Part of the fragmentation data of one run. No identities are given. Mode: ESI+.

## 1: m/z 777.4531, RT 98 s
s (>50%): 399.2143, 401.2294
m (15-50%): 400.2164, 402.2329
w (<15%): 313.1780, 381.2005, 383.2192, 403.2359, 417.2235

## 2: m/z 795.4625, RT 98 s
s (>50%): 399.2136, 401.2298, 417.2246
m (15-50%): 400.2166, 402.2332, 418.2279
w (<15%): 205.0827, 218.1276, 273.1468, 291.1230, 313.1758, 315.1578, 341.1737, 355.2247, 371.1796, 372.1877, 381.2026, 383.2187, 403.2388, 415.2088, 419.1994, 419.2326

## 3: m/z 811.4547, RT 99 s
s (>50%): 417.2243
m (15-50%): 399.2141, 401.2289, 418.2270, 437.1956
w (<15%): 147.0411, 219.1001, 245.1143, 291.1193, 315.1562, 331.1511, 341.1679, 341.2061, 355.2213, 355.2611, 371.1839, 383.2152, 400.2173, 402.2367, 415.1897, 419.2334, 431.2411, 432.2425, 433.1998, 435.1975, 435.2357, 436.1910, 438.1983

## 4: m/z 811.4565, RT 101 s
s (>50%): 417.2247
m (15-50%): 399.2133, 401.2275, 418.2288, 437.1954
w (<15%): 205.0814, 219.0997, 245.1179, 259.1293, 285.1435, 291.1198, 303.1559, 315.1590, 331.1492, 341.1727, 371.1798, 372.1893, 383.2191, 400.2174, 402.2354, 415.1807, 419.2328, 431.2396, 432.2394, 433.1942, 435.1904, 435.2352, 438.1935

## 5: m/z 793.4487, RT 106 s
s (>50%): 399.2141
m (15-50%): 400.2179, 401.2288, 417.2241
w (<15%): 313.1764, 315.1564, 402.2316, 415.1820, 418.2282

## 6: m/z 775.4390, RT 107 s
s (>50%): 399.2141
m (15-50%): 400.2174
w (<15%): 313.1770, 381.2042, 383.2188, 401.2274, 402.2318, 417.2232

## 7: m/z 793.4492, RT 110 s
s (>50%): 399.2140
m (15-50%): 400.2180, 417.2239
w (<15%): 401.2260, 415.1814, 418.2275

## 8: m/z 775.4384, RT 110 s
s (>50%): 399.2139
m (15-50%): 400.2175
w (<15%): 381.2033, 383.2188, 401.2261, 417.2251

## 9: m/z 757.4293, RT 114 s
s (>50%): 399.2143
m (15-50%): 381.2047, 400.2188
w (<15%): 353.1727, 382.2079, 383.2171, 384.2263, 385.2339, 397.1985, 401.2255

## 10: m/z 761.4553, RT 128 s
s (>50%): 385.2359, 399.2145
m (15-50%): 381.2031, 383.2198, 386.2396, 400.2164, 401.2277
w (<15%): 161.0560, 229.1201, 247.1300, 261.1465, 287.1249, 327.1577, 341.1696, 355.1908, 371.2186, 382.2068, 384.2241, 387.2403, 402.2319

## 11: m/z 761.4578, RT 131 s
s (>50%): 385.2341, 399.2140
m (15-50%): 381.2026, 383.2189, 386.2379, 400.2180, 401.2255
w (<15%): 287.1223, 327.1561, 341.1694, 353.1756, 371.2192, 382.2053, 384.2255, 387.2377, 397.2345, 402.2283

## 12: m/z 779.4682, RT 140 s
s (>50%): 385.2338
m (15-50%): 167.0670, 381.2051, 383.2179, 386.2374, 399.2137, 415.2436, 417.2266
w (<15%): 313.1778, 314.1773, 355.2212, 355.2657, 357.2045, 371.2209, 382.2081, 387.2132, 397.2329, 400.2187, 401.2300, 403.2265, 413.2277, 416.2496, 417.1804, 418.1801, 418.2242, 419.1911, 419.2368, 475.3016

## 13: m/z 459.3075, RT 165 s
s (>50%): 457.2932, 459.3077
w (<15%): 145.0647, 145.1005, 147.1144, 148.0443, 161.0921, 163.0738, 169.0964, 175.1091, 179.1067, 197.1334, 219.1088, 247.1286, 301.1803, 337.2058, 349.1974, 355.2139, 367.1943, 383.2157, 385.2038, 397.2786, 401.2644, 417.2385, 427.2537, 441.2658, 456.2809, 457.2261

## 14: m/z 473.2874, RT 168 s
s (>50%): 399.2142, 473.2880
m (15-50%): 400.2173, 455.2780
w (<15%): 145.1013, 217.1174, 219.1003, 233.1154, 303.1555, 321.2277, 355.2208, 363.1880, 371.2184, 381.1983, 397.2336, 401.2253, 427.2795, 437.2718, 456.2798, 471.2668

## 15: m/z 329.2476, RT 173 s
s (>50%): 145.1005, 159.1161, 329.2487
m (15-50%): 147.1159, 157.1000, 171.1165, 173.1321, 185.1304, 187.1483, 201.1641
w (<15%): 146.1058, 149.1324, 155.0848, 160.1198, 161.1315, 169.0998, 172.1197, 174.1386, 175.1460, 181.1000, 183.1152, 199.1490, 211.1477, 213.1630, 215.1793, 235.1688, 259.1704, 287.2000

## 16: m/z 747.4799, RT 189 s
s (>50%): 367.2241, 403.2442
m (15-50%): 319.1874, 355.2632, 368.2245, 393.2601, 404.2500
w (<15%): 145.1003, 179.0692, 191.1072, 195.1041, 215.1439, 219.0974, 233.1162, 273.1481, 327.2293, 355.1167, 365.2108, 385.2346, 391.2419, 394.2693, 395.2394, 400.2451, 401.2330, 403.2042, 404.2100, 405.2441, 407.2439

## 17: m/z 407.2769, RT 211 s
s (>50%): 407.2774
w (<15%): 145.1019, 147.0793, 147.1178, 149.0957, 156.0909, 157.1015, 158.1046, 159.0789, 161.0951, 163.1108, 167.0842, 169.1007, 170.1068, 177.0929, 183.0611, 185.1291, 211.1068, 229.1600, 269.1543

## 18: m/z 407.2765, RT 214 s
s (>50%): 407.2779
w (<15%): 145.0990, 149.0947, 165.0906, 183.0646, 193.0864, 195.0976, 229.1539, 369.2335, 405.2617

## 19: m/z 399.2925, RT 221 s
s (>50%): 145.0659, 145.1000, 147.0813, 147.1158, 149.1313, 155.0850, 157.0986, 159.1176, 171.1158, 173.0955, 173.1324, 185.1299, 193.1245, 197.1307, 211.1447, 223.1523
m (15-50%): 159.0799, 161.0946, 167.0850, 169.1010, 180.0894, 183.1172, 185.0944, 187.1114, 195.1142, 199.1133, 235.1510, 341.2113

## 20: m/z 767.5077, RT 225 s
s (>50%): 355.2637
m (15-50%): 341.2120, 356.2676, 357.2797, 359.2225
w (<15%): 145.0991, 149.0966, 151.1094, 157.0982, 159.1163, 163.0739, 163.1084, 169.1017, 173.0947, 175.1077, 205.1223, 209.1207, 233.1564, 247.1675, 295.2069, 319.2408, 323.1978, 339.2653, 353.2524, 358.2794, 375.2183, 377.2304, 765.4133

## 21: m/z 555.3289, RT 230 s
s (>50%): 399.2130, 555.3305
m (15-50%): 400.2137
w (<15%): 147.0809, 147.1127, 149.0939, 155.0845, 157.1009, 159.0777, 159.1145, 161.0939, 161.1308, 163.0747, 165.0900, 171.1180, 185.1345, 197.1341, 199.1101, 199.1440, 209.1140, 247.1298, 273.1448, 341.1808, 355.2580, 357.1660, 357.2798, 385.2111, 553.3207

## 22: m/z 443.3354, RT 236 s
s (>50%): 443.3335
m (15-50%): 161.0803, 441.2963
w (<15%): 145.0979, 151.0715, 155.0829, 157.0970, 159.1154, 169.0995, 171.1126, 173.1328, 185.1315, 187.1431, 199.1460, 213.1266, 213.1572, 245.1568, 253.1136, 309.2196, 311.2307, 324.3245, 325.3317, 327.2302, 329.2452, 341.2111, 345.2017, 399.2172, 423.2448

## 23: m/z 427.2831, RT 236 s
s (>50%): 427.2835
m (15-50%): 303.1931
w (<15%): 145.1021, 159.1141, 161.0978, 161.1322, 169.1006, 171.1165, 173.0979, 237.2217, 304.1954, 327.2344, 383.2173, 385.2361, 389.3030, 425.2733

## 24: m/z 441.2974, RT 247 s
s (>50%): 441.2984
w (<15%): 145.1009, 147.0827, 151.1093, 157.0943, 179.1032, 181.0881, 193.0805, 215.1023, 287.1647, 367.2155, 369.2428, 373.2353, 383.2555, 439.2423, 439.2847

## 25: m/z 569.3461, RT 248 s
s (>50%): 399.2140, 569.3470
m (15-50%): 357.2776, 400.2196
w (<15%): 145.1016, 147.1178, 149.0967, 149.1298, 157.1026, 159.1142, 161.0971, 161.1299, 167.0678, 173.0965, 173.1324, 175.1133, 175.1474, 179.1068, 185.1313, 187.1098, 191.1061, 201.1655, 205.1215, 247.1677, 341.1767, 349.2194, 383.2276, 567.3345

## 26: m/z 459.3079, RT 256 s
s (>50%): 457.3483
m (15-50%): 459.3035
w (<15%): 145.0982, 147.0794, 151.1119, 155.0852, 157.1026, 159.0824, 171.1149, 173.1328, 177.1616, 343.1908, 365.2092, 457.3030

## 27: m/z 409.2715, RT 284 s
s (>50%): 409.2704
w (<15%): 145.1000, 161.0586, 161.0956, 165.0935, 351.1758, 367.2250, 368.2342

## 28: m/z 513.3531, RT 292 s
s (>50%): 513.3546
m (15-50%): 511.3397
w (<15%): 145.0994, 147.1166, 149.0966, 151.1080, 157.1006, 159.1174, 161.0974, 165.0915, 171.1174, 183.1177, 185.1334, 207.0991, 211.1548, 213.1630, 215.1405, 229.1503, 261.1529, 263.1232, 273.1432, 315.1931, 325.2154, 369.2396, 397.2760, 437.2684, 438.2623, 441.2535

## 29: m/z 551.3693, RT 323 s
s (>50%): 367.2237, 551.3700
m (15-50%): 368.2275, 549.3709
w (<15%): 145.0998, 149.0933, 159.0786, 159.1167, 163.1116, 173.1318, 175.1123, 179.1048, 183.1154, 187.1109, 195.1038, 195.1178, 205.1217, 231.1362, 295.1505, 296.1524, 327.2320, 351.2193, 365.2300, 369.2319, 509.3224

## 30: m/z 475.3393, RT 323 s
s (>50%): 207.0990, 475.3386
m (15-50%): 153.1262, 208.1038, 473.3505
w (<15%): 145.0610, 149.0953, 150.1347, 155.0846, 159.0782, 164.1488, 167.0675, 171.0806, 171.1354, 172.1390, 248.2542, 266.2494

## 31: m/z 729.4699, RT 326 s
s (>50%): 729.4692
m (15-50%): 399.2137, 727.4577
w (<15%): 147.0766, 149.0966, 159.1179, 161.1320, 171.1188, 173.1306, 199.1502, 221.1506, 233.1116, 233.1533, 271.1331, 273.1455, 339.1945, 357.2745, 367.2240, 381.2020, 383.2165, 384.2231, 385.2306, 386.2375, 389.2278, 397.1957, 400.2159, 405.2968, 726.4494

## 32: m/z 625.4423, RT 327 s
s (>50%): 622.0280
m (15-50%): 623.0295
w (<15%): 145.1001, 223.0631, 285.0101, 299.0615, 325.2164, 355.0687, 359.0238, 393.9677, 399.2123, 400.2165, 401.2299, 415.9719, 455.9891, 477.9865, 540.0045, 541.0119, 558.0175, 623.4281

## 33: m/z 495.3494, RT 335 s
s (>50%): 165.0908, 183.1010, 493.3485
w (<15%): 147.0793, 166.0933, 183.0623, 184.1036, 193.1229, 205.1959, 223.2028, 239.1302, 495.3523

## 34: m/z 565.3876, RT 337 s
s (>50%): 367.2251, 565.3866
m (15-50%): 368.2280, 563.3892
w (<15%): 171.1146, 173.1324, 191.1404, 233.1112, 255.0953, 365.2292, 369.2281, 562.3954

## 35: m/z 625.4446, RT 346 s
s (>50%): 622.0292
m (15-50%): 459.3085, 539.3707, 540.0089, 607.4370, 623.0324, 625.4384
w (<15%): 263.1980, 279.1920, 335.2200, 336.2262, 399.2110, 417.3026, 418.3062, 455.9838, 457.3262, 458.3319, 460.3080, 461.3183, 477.9940, 499.3423, 500.3412, 540.3765, 558.0104, 579.4072, 580.4056, 608.4352, 623.4272

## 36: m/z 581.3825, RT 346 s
s (>50%): 581.3859
m (15-50%): 145.1006, 157.1022, 159.1165, 169.0998, 171.1152, 183.1163, 185.1314, 189.1290, 197.1324, 199.1496, 215.1414, 239.1414, 251.1256, 309.2192, 327.2331, 369.2410, 467.3156, 563.4077, 567.4439
w (<15%): 147.1156, 155.0861, 161.1313, 195.1171, 211.1462, 351.2319, 370.2472, 579.4053

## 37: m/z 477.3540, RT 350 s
s (>50%): 477.3545
m (15-50%): 165.0890, 475.3387
w (<15%): 145.0989, 147.0806, 147.1161, 149.0951, 151.1092, 161.1310, 166.0944, 175.1102, 177.1633, 215.1394, 475.2894

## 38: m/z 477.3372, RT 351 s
s (>50%): 165.0898
m (15-50%): 147.0791, 166.0925
w (<15%): 147.1159

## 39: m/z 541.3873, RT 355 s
s (>50%): 541.3876
m (15-50%): 233.1143, 273.1469, 287.1613, 539.3717
w (<15%): 145.0994, 163.1465, 173.1359, 183.1160, 189.1274, 234.1182, 249.1493, 274.1501, 309.2205, 313.1780

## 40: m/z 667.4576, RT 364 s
s (>50%): 385.2338, 667.4595
m (15-50%): 367.2236, 386.2383, 399.2138, 401.2292, 619.4323, 647.4627, 665.4742
w (<15%): 171.1138, 205.1185, 299.1628, 302.2232, 303.2331, 321.2407, 339.1914, 341.2129, 357.2006, 368.2254, 417.2944, 435.3069, 457.3258, 497.3613, 499.3394, 537.3917, 579.4046, 580.4019, 622.4078

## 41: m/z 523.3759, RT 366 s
s (>50%): 523.3770
w (<15%): 149.0941, 153.1271, 161.0938, 163.1140, 165.0928, 175.1109, 193.1171, 194.1233, 197.0939, 223.1317, 353.2465, 354.2505, 521.3305, 521.3940

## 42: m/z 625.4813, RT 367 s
s (>50%): 622.0280
m (15-50%): 623.0322
w (<15%): 341.2109, 393.9686, 475.9897, 477.9880, 540.0047, 540.9980, 558.0182, 622.4510, 623.4490

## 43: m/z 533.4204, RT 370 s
s (>50%): 531.3839
m (15-50%): 184.1696, 206.1503, 223.1390, 323.2543, 367.2236
w (<15%): 149.0965, 169.1023, 173.1311, 175.1090, 177.1294, 179.1417, 201.1248, 205.1203, 233.1534, 247.1735, 323.2183

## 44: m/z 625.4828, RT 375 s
s (>50%): 622.0296
m (15-50%): 540.0061, 623.0308
w (<15%): 145.0996, 147.1153, 151.1100, 153.1253, 159.1172, 161.0951, 161.1345, 169.1003, 175.1468, 215.1429, 245.2266, 263.2382, 327.2307, 341.2087, 393.9662, 415.9723, 455.9899, 475.9972, 477.9897, 541.0069, 558.0201, 622.4448, 623.4432

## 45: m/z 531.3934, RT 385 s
s (>50%): 198.1850
m (15-50%): 199.1884, 531.3876
w (<15%): 216.1959, 217.2011, 379.3553, 380.3624, 529.3880

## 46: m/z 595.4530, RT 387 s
s (>50%): 327.1922, 593.4218
m (15-50%): 328.1958, 367.2285
w (<15%): 145.0995, 149.0918, 171.1142, 183.1157, 213.1296, 229.1540, 245.1561, 325.2145, 368.2329

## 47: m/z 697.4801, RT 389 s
s (>50%): 367.2240, 697.4805
w (<15%): 353.2439, 368.2272, 369.2303, 639.4385, 695.4834

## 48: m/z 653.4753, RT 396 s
s (>50%): 653.4763
m (15-50%): 291.2267, 363.2522, 385.2368, 487.3419, 527.3724, 651.4603
w (<15%): 145.0985, 155.0831, 159.1193, 171.1185, 173.1294, 183.1178, 185.1331, 199.1463, 259.1309, 287.1964, 308.2928, 327.2348, 343.1868, 367.2234, 386.2415, 386.2699, 435.3064, 528.3668, 635.4706, 636.4615, 650.4766

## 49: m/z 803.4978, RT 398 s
s (>50%): 437.2668, 767.5239
m (15-50%): 363.1928, 438.2713, 768.5261, 803.5009
w (<15%): 187.1107, 195.1046, 203.1431, 295.2034, 305.1911, 323.2000, 324.2035, 341.2109, 364.1980, 365.2057, 439.2693, 769.5279

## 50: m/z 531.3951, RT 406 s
s (>50%): 155.0930, 171.1368

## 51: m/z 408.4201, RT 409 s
s (>50%): 408.4196
w (<15%): 156.1366, 170.1543, 184.1662, 198.1847, 212.2009, 226.2177, 237.1124, 240.2294, 310.3138, 352.3547

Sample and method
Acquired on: maXis
Run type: standard
Method: LC-MS/MS, maXis Q-ToF, positive mode
Material: synthetic acyl ester mixture with fatty acid C22:5
Data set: Synthetic mixtures of acyl esters
